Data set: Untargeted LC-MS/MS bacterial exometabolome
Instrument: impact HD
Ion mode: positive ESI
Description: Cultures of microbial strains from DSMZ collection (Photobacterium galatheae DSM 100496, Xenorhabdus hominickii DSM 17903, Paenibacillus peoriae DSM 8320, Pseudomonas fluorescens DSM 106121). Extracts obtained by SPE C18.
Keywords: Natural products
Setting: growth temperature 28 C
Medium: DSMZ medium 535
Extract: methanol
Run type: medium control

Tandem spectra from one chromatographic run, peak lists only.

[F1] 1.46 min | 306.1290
below 15%: 130.028,217.109,70.013,189.045,120.041,136.039,86.049,205.072,118.025,200.079,98.016,170.030,175.057,132.042,156.044,172.081,244.142,246.112,116.029,227.084,122.032,147.027,147.076,74.010,218.110,304.160,158.060,160.042 | above 15% of base peak: 188.042,146.024,245.107,110.029,129.064,84.033,159.057,144.045

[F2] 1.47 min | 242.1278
below 15%: 225.099,113.066,120.041,198.103,110.028,84.033,129.027,152.074,98.931,181.068,141.029,130.049,87.052,129.065,116.944,85.000,125.031,147.078,134.959,103.010,170.104,101.025,155.048 | above 15% of base peak: 83.996,197.101,86.049,141.066,169.103,70.013

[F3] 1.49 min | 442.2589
below 15%: 244.107,442.260,129.064,312.140,198.104,170.106,330.171,110.029,120.040,136.039,147.042,215.075,173.097,213.061,213.099,185.136,310.200,212.121,231.094,233.108,185.064,98.016,215.113,225.102,184.123,166.023 | above 15% of base peak: 169.102,197.101,329.167,211.119,232.106,183.120,70.014,133.023,230.090,86.049

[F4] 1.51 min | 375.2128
below 15%: 70.013,110.029,116.029,332.077,244.107,87.052,84.032,130.067,172.085,106.006,262.120,312.174,279.113,270.164,158.065,137.043,147.041,120.040,173.098,156.044,229.133,187.081,143.044,314.067,83.996,234.110,144.084 | above 15% of base peak: 129.064,86.049,171.082,143.083,136.039,157.064,72.030,233.106,205.092

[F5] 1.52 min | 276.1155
below 15%: 186.063,121.045,103.011,188.042,259.087,146.024,110.029,91.008,98.930,129.063,232.093 | above 15% of base peak: 120.041,231.090,83.996

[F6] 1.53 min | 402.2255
below 15%: 232.107,215.078,134.026,289.134,87.008,270.162,110.029,115.993,172.084,130.067,120.041,316.101,272.104,225.135,271.122 | above 15% of base peak: 133.023,129.064,171.082,86.049,72.030,157.064,143.082

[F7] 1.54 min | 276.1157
below 15%: 83.996,186.062,121.045,103.010,188.042,110.029,129.063,91.008,146.024,259.089,232.092 | above 15% of base peak: 120.041,231.089

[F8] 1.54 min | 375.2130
below 15%: 116.030,110.029,332.076,233.107,130.067,244.110,106.007,70.014,147.042,262.119,270.161,172.086,187.078,120.040,314.067,158.067,235.124,229.133,130.012,84.033,87.052,83.997 | above 15% of base peak: 129.064,86.049,171.082,157.064,136.039,72.029,143.083,205.092

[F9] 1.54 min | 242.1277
below 15%: 125.032,129.065,129.027,116.945,215.114,113.065,87.052,152.073,225.098,147.078,198.106,134.961,130.048,185.074,141.028,156.043,211.117,157.047,182.980,115.045,112.045,103.010,91.009,185.965,101.025 | above 15% of base peak: 86.049,83.997,197.101,84.033,110.028,70.013,120.041,181.067,169.102,98.931,141.066

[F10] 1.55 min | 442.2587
below 15%: 230.090,442.263,130.012,170.105,227.078,110.030,312.142,330.170,245.111,120.042,198.105,213.097,201.100,136.038,231.091,84.032,310.195,215.078,72.029,212.122,115.046,225.143,184.125 | above 15% of base peak: 169.102,244.108,197.101,329.168,147.041,70.013,211.119,232.106,173.098,183.120,86.049,129.064,133.024

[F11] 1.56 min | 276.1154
below 15%: 83.996,186.062,121.044,188.042,103.011,259.088,146.025,98.931,110.029,91.008,232.093 | above 15% of base peak: 120.041,231.089

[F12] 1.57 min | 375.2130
below 15%: 332.077,110.028,116.030,244.108,130.012,235.122,147.041,130.068,70.013,172.085,233.105,120.041,262.119,187.079,87.052,314.068,83.997,158.068,84.032,106.007,270.160,73.033,260.140,231.102,229.130,279.114,156.043 | above 15% of base peak: 129.064,86.049,171.082,136.039,157.064,72.030,143.082,205.092

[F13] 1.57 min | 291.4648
below 15%: 143.046,120.040,104.009,209.076,136.038,86.049,156.043,240.112,191.056,188.041,166.029,244.144,130.067,102.010,83.996,228.094,245.117,111.031,70.013,176.087,147.078,138.030,223.131,195.084,159.046,139.050,130.050,181.078,251.129,268.111,143.083,130.026 | above 15% of base peak: 110.029,129.064,227.090,84.033

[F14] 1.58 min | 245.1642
below 15%: 125.032,129.064,130.048,69.018,83.997,147.079,103.011,87.051,112.045,115.046,72.030,198.104,156.043,153.069,132.065,121.043,92.999,91.007,231.103,116.028 | above 15% of base peak: 86.049,120.040,181.068,70.014,84.033,110.029

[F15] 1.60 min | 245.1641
below 15%: 125.032,129.064,87.052,130.048,83.996,69.017,132.065,147.078,156.046,198.104,231.099,98.016,112.045,91.007,103.010,121.042,83.011,84.999,130.026,185.073,180.997,80.997,153.068,194.093 | above 15% of base peak: 86.049,120.040,70.013,84.033,181.068,110.030

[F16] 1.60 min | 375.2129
below 15%: 205.092,235.122,332.080,106.007,70.014,199.154,130.066,279.114,84.032,83.996,244.107,156.043,314.067,231.099,120.041,87.052,262.120,137.040,187.078,229.132,181.071,260.141,172.084,333.082,149.024 | above 15% of base peak: 129.064,136.039,86.049,171.082,72.029,157.064,130.012,147.042,116.029,143.083,110.029

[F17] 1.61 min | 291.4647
below 15%: 143.046,104.010,120.040,209.078,156.043,86.049,188.041,111.032,240.111,166.031,136.039,251.128,181.078,195.085,138.030,70.014,234.100,146.025,130.066,83.013,83.997,223.129,244.144,147.077,191.055,176.088,130.050,92.999,187.041,139.050,228.093,102.012 | above 15% of base peak: 110.029,129.064,84.033,227.090

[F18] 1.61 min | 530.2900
below 15%: 214.092,262.102,361.185,251.129,245.075,70.013 | above 15% of base peak: 261.099,244.072,129.063,147.041,171.082,227.043,110.030,203.075,202.055,223.132,528.278,157.064,133.023,86.049,271.122,130.012,270.163,530.291,226.059,185.027,331.148,244.108,249.078,527.292,72.030,230.090,384.213,226.095,216.073,385.200

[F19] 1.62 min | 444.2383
below 15%: 245.111,130.012,227.079,86.049,197.102,329.168,263.087,211.118,183.119,129.064,133.023,166.022,148.044,232.106,199.081,174.101,230.091,110.030,115.045,246.117 | above 15% of base peak: 244.107,147.041,173.098,70.013,169.102

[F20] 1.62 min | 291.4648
below 15%: 143.046,86.049,104.010,111.033,156.043,209.076,120.041,188.041,83.996,240.114,147.079,136.040,130.067,143.082,251.129,166.030,92.999,70.013,241.100,244.143,102.010,176.087,228.093,205.069,213.098,146.025,191.057,181.078,211.082,130.028,141.066,138.029 | above 15% of base peak: 110.029,129.064,227.090,84.033

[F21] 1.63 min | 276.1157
below 15%: 110.029,83.996,186.062,121.044,188.042,84.033,146.025,98.931,91.008,136.039,116.946,103.010,70.014,129.064,259.088,150.934,155.059,175.057,86.048 | above 15% of base peak: 120.041,231.090

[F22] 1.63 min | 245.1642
below 15%: 130.049,147.077,91.008,83.997,87.053,156.044,198.105,182.071,69.018,132.063,153.069,83.010,235.100,85.036,84.999,152.109,103.010,231.101,132.043,176.088,98.929,197.102,217.109,183.118,95.015,197.137,87.994,141.069 | above 15% of base peak: 86.049,181.068,84.033,110.029,70.014,120.041,129.063,125.031

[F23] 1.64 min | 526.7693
below 15%: 361.186,261.099,376.180,204.079,411.718,424.710,342.208,379.199,70.013,129.064,244.070,249.077,425.211,240.114,376.682,412.221,501.225,86.049,221.080,239.129,224.135,230.090,425.715,147.040,178.104,227.043,171.082,252.132,270.161 | above 15% of base peak: 203.076,341.205,223.132,110.030,251.129,526.769,244.144

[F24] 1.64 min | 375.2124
below 15%: 235.123,147.042,70.013,159.058,83.995,120.041,205.092,84.032,156.045,172.084,130.066,244.107,149.025,279.115,181.068,196.034,173.098,332.079,199.153,106.007,115.046,229.129,292.970,175.084,231.099,233.106 | above 15% of base peak: 136.039,129.064,86.049,110.029,171.082,72.029,157.064,116.031,130.011,143.082

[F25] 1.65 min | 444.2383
below 15%: 70.013,169.102,245.110,227.079,86.049,197.101,329.169,263.086,211.119,183.120,129.064,148.044,174.101,232.105,110.029,201.096,133.023,199.081 | above 15% of base peak: 244.108,147.041,173.098,130.011

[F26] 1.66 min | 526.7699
below 15%: 376.181,361.187,411.718,244.144,424.711,204.080,70.013,379.198,249.077,129.064,425.211,501.227,240.112,425.716,412.222,342.209,224.134,376.682,261.101,178.105,507.302,239.129,484.203,362.187,252.133,221.079,474.244,460.248,187.079,483.216 | above 15% of base peak: 203.076,223.132,341.206,110.029,251.129,526.770

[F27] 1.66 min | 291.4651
below 15%: 143.046,104.009,86.049,209.078,156.044,240.114,120.041,181.077,188.040,141.066,166.031,111.032,251.128,138.029,244.143,70.014,228.092,147.077,130.048,102.012,136.039,92.998,130.023,178.102,191.057,83.996,187.041,176.088,234.100,235.093,130.068,101.066 | above 15% of base peak: 110.029,129.064,227.091,84.033

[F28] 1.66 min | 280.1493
below 15%: 175.059,217.113,130.031,141.066,120.040,156.043,194.989,245.147,134.959,124.072,136.039,176.978,169.065,152.975,176.089,158.964,121.043,227.115,231.103,166.028,115.044,181.104,209.103 | above 15% of base peak: 244.144,147.078,169.102,86.049,129.064,110.029,130.047,98.931,70.013,84.033,116.946,104.009,226.131

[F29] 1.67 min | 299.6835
below 15%: 120.041,205.071,157.101,116.029,159.058,279.047,226.132,131.081,83.997,183.119,156.044,180.083,189.096,136.038,175.088,245.146,225.097,242.130,209.067,115.046,83.014,157.073,231.105,102.011 | above 15% of base peak: 86.049,244.144,70.014,129.064,147.078,188.042,110.029,84.033,130.048,181.067,208.080,199.154

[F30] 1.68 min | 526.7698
below 15%: 361.186,376.181,424.709,411.719,204.079,70.013,379.199,244.143,240.113,501.226,425.211,129.064,412.220,425.716,376.682,249.076,484.200,178.104,224.135,239.129,342.208,507.302,362.187,474.245,187.079,138.029,221.080,426.220,242.127,252.133 | above 15% of base peak: 203.076,223.131,110.029,251.130,341.206,526.769

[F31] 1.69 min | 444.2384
below 15%: 70.013,130.012,169.103,245.110,227.079,86.049,197.100,329.168,183.120,211.118,129.064,263.087,148.045,232.106,133.023,110.029,201.097 | above 15% of base peak: 244.107,147.041,173.097

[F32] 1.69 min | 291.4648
below 15%: 86.049,156.043,104.009,143.046,209.076,111.032,120.042,240.112,70.013,228.092,136.039,83.996,166.031,141.066,244.144,251.127,181.079,130.067,143.081,241.095,138.030,147.077,92.998,188.043,141.029,234.101,176.086,268.109,102.011,187.041,191.056,130.028 | above 15% of base peak: 110.029,129.064,227.090,84.033

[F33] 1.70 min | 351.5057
below 15%: 136.038,239.127,86.049,83.996,138.030,224.133,102.011,187.078,72.030,111.032,138.091,252.133,207.087,120.040,294.165,139.049,195.084,131.080,318.661,179.106,245.057,183.120,242.126,222.099,205.072,309.140,310.150 | above 15% of base peak: 110.029,223.131,129.064,251.129,240.112,70.014,178.104,84.033,203.076

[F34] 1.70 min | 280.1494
below 15%: 156.044,226.132,124.072,130.029,104.010,175.060,152.973,141.066,176.977,120.040,245.147,217.112,158.964,148.041,121.043,209.103,116.029,231.099,113.028,172.082,101.065,169.067 | above 15% of base peak: 244.144,147.079,169.102,86.049,129.064,98.930,130.048,70.014,110.029,84.033,116.945,134.959,136.038,194.990

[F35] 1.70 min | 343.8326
below 15%: 240.106,335.132,217.109,244.108,288.134,130.047,122.032,155.055,341.167,130.013,266.141,136.038,245.146,156.044,147.042,111.033,247.089,268.109,341.202,95.015,83.995,231.099,226.131,102.012,274.132,278.107,173.098,225.075 | above 15% of base peak: 110.029,244.144,84.032,70.013,129.064,120.041,147.077,86.049

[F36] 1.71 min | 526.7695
below 15%: 411.719,376.180,361.187,204.079,424.710,244.144,379.198,70.014,240.112,412.220,129.064,425.213,224.134,501.227,425.716,178.104,376.682,239.128,362.188,249.078,484.200,342.208,483.213,242.128,187.079,507.297,138.029,252.132,86.049,396.224 | above 15% of base peak: 203.076,223.131,110.029,251.129,341.205,526.770

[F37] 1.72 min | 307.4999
below 15%: 227.080,188.042,225.136,120.041,101.027,186.058,136.039,232.103,185.075,288.092,249.078,152.108,249.114,166.030,254.132,138.030,156.043,169.030,276.129,147.042,248.092,143.082,141.030 | above 15% of base peak: 110.029,231.101,86.049,129.064,83.996,70.013,130.012,266.106,155.059,84.032,266.141,293.206,305.119

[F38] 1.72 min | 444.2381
below 15%: 70.013,130.011,227.079,245.109,197.101,86.049,183.120,211.119,329.167,129.064,133.022,232.104,263.085,110.029,174.101,148.045,244.143,201.098,84.033,442.259,230.091,170.105,246.117,198.102,128.069,261.103,312.142 | above 15% of base peak: 244.108,147.041,173.098,169.102

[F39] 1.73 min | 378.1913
below 15%: 137.042,119.009,110.030,70.013,72.030,190.095,236.124,129.064 | above 15% of base peak: 136.039,235.121,116.030

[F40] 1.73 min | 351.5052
below 15%: 239.128,240.111,138.028,86.048,224.135,120.041,72.030,102.011,83.997,138.092,111.031,156.044,294.165,310.156,344.158,318.662,187.079,244.146,185.063,130.048,195.085,147.078,207.090,130.069,252.130,206.104,183.120 | above 15% of base peak: 110.029,223.131,129.064,251.129,178.103,84.033,70.014,203.076,136.039
